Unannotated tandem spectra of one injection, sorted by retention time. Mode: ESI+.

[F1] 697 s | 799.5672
157.125 | 16%; 184.073 | 32%; 195.102 | 14%; 225.106 | 15%; 412.852 | 14%; 461.260 | 16%; 481.392 | 30%; 543.325 | 20%; 587.444 | 16%; 633.504 | 32%; 734.448 | 15%; 795.583 | 16%; 797.693 | 19%; 799.567 | 100%

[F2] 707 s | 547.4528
97.099 | 60%; 101.072 | 59%; 120.004 | 59%; 135.000 | 72%; 160.001 | 87%; 174.993 | 62%; 176.067 | 69%; 180.097 | 60%; 298.346 | 70%; 300.039 | 60%; 412.097 | 62%; 477.326 | 73%; 545.356 | 100%; 545.495 | 71%

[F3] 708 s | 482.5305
135.003 | 15%; 195.138 | 10%; 214.110 | 11%; 228.249 | 11%; 242.281 | 16%; 254.279 | 10%; 258.278 | 11%; 282.345 | 11%; 283.317 | 10%; 401.210 | 10%; 464.514 | 12%; 465.541 | 11%; 480.549 | 42%; 482.529 | 100%

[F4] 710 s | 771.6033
179.067 | 17%; 184.075 | 100%; 195.002 | 18%; 195.102 | 18%; 341.306 | 24%; 361.270 | 17%; 376.279 | 17%; 627.531 | 17%; 628.534 | 19%; 629.536 | 18%; 632.561 | 21%; 768.557 | 22%; 769.590 | 58%; 771.603 | 95%

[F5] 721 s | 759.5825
85.105 | 8%; 124.091 | 9%; 184.075 | 100%; 185.079 | 6%; 228.129 | 7%; 279.221 | 6%; 291.164 | 7%; 467.382 | 7%; 481.344 | 7%; 501.214 | 6%; 505.509 | 6%; 518.558 | 8%; 721.503 | 7%; 755.510 | 7%

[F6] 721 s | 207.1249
83.062 | 28%; 91.055 | 12%; 91.070 | 14%; 104.051 | 16%; 105.074 | 12%; 108.078 | 14%; 127.074 | 15%; 131.069 | 12%; 137.083 | 15%; 149.076 | 14%; 150.065 | 100%; 150.107 | 15%; 151.068 | 14%; 178.097 | 13%

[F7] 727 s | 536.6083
89.958 | 16%; 105.004 | 15%; 176.068 | 13%; 206.112 | 14%; 239.176 | 15%; 250.248 | 14%; 254.248 | 15%; 264.266 | 22%; 282.280 | 34%; 336.365 | 15%; 367.219 | 16%; 492.554 | 19%; 530.315 | 14%; 536.608 | 100%

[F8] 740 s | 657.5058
111.078 | 16%; 117.086 | 16%; 133.092 | 13%; 229.967 | 19%; 231.068 | 14%; 247.971 | 13%; 257.221 | 14%; 269.302 | 14%; 302.005 | 13%; 400.760 | 13%; 493.265 | 16%; 614.394 | 14%; 619.044 | 12%; 657.507 | 100%

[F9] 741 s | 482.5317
86.098 | 14%; 90.066 | 15%; 142.161 | 14%; 150.029 | 15%; 176.073 | 15%; 209.166 | 15%; 254.285 | 33%; 255.287 | 17%; 258.280 | 26%; 277.033 | 14%; 346.368 | 19%; 464.525 | 26%; 480.551 | 72%; 482.533 | 100%

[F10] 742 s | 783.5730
146.982 | 56%; 184.074 | 100%; 185.081 | 16%; 205.083 | 14%; 481.383 | 17%; 575.499 | 20%; 577.523 | 17%; 599.512 | 26%; 600.504 | 24%; 721.463 | 25%; 723.498 | 21%; 780.623 | 18%; 781.564 | 18%; 783.563 | 35%

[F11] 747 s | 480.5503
84.077 | 15%; 162.050 | 14%; 176.063 | 13%; 213.933 | 12%; 214.114 | 14%; 254.283 | 20%; 258.283 | 18%; 268.263 | 12%; 270.756 | 12%; 282.311 | 12%; 282.331 | 14%; 455.715 | 13%; 464.504 | 15%; 480.552 | 100%

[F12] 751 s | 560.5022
92.059 | 10%; 161.969 | 8%; 162.052 | 7%; 162.995 | 11%; 170.155 | 7%; 176.068 | 7%; 196.094 | 8%; 220.218 | 7%; 333.344 | 9%; 337.184 | 9%; 346.867 | 7%; 445.222 | 7%; 557.584 | 17%; 560.507 | 100%

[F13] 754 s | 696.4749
166.090 | 8%; 178.075 | 7%; 267.279 | 8%; 269.745 | 8%; 311.296 | 10%; 312.297 | 7%; 362.775 | 9%; 387.368 | 8%; 510.413 | 7%; 560.499 | 100%; 561.501 | 42%; 693.484 | 7%; 694.532 | 12%; 694.627 | 13%

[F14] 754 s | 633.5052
198.179 | 21%; 217.128 | 20%; 292.243 | 19%; 294.214 | 15%; 382.057 | 21%; 560.509 | 17%; 561.501 | 19%; 562.505 | 43%; 563.505 | 16%; 587.516 | 16%; 630.575 | 20%; 631.404 | 19%; 631.501 | 19%; 633.503 | 100%

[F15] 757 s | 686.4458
205.103 | 11%; 288.835 | 11%; 357.337 | 10%; 401.270 | 11%; 449.439 | 18%; 450.447 | 10%; 490.506 | 11%; 494.569 | 10%; 560.500 | 100%; 560.595 | 13%; 561.450 | 11%; 561.510 | 52%; 619.466 | 10%; 684.594 | 14%

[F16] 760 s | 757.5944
86.096 | 12%; 146.984 | 9%; 151.087 | 11%; 154.977 | 9%; 181.090 | 9%; 183.787 | 9%; 184.075 | 100%; 185.073 | 9%; 312.299 | 8%; 391.936 | 10%; 561.504 | 9%; 600.403 | 9%; 753.623 | 11%; 757.590 | 26%

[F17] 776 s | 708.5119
439.197 | 15%; 495.265 | 66%; 496.275 | 31%; 551.332 | 100%; 551.413 | 18%; 551.446 | 11%; 552.333 | 54%; 607.392 | 97%; 608.395 | 50%; 609.396 | 28%; 663.454 | 97%; 664.456 | 45%; 665.460 | 14%; 708.512 | 12%

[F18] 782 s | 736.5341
146.979 | 14%; 156.137 | 16%; 164.008 | 22%; 184.073 | 100%; 184.113 | 14%; 227.210 | 12%; 309.299 | 16%; 415.226 | 14%; 478.320 | 18%; 597.479 | 24%; 601.413 | 14%; 608.402 | 15%; 695.468 | 13%; 698.303 | 13%

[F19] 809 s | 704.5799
156.103 | 10%; 162.004 | 11%; 184.073 | 100%; 184.118 | 10%; 185.064 | 11%; 319.016 | 10%; 339.868 | 13%; 408.827 | 10%; 412.767 | 11%; 430.931 | 10%; 473.828 | 12%; 582.914 | 10%; 617.621 | 10%; 666.736 | 10%

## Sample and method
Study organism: Homo sapiens
Mass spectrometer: maXis
Study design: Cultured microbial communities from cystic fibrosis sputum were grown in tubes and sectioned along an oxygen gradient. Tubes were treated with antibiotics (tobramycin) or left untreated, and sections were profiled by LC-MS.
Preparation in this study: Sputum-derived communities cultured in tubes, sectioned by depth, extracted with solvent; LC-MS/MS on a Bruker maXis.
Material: sputum culture section
Title: 3D WinCF Tubes
Tags: cystic fibrosis
Accession: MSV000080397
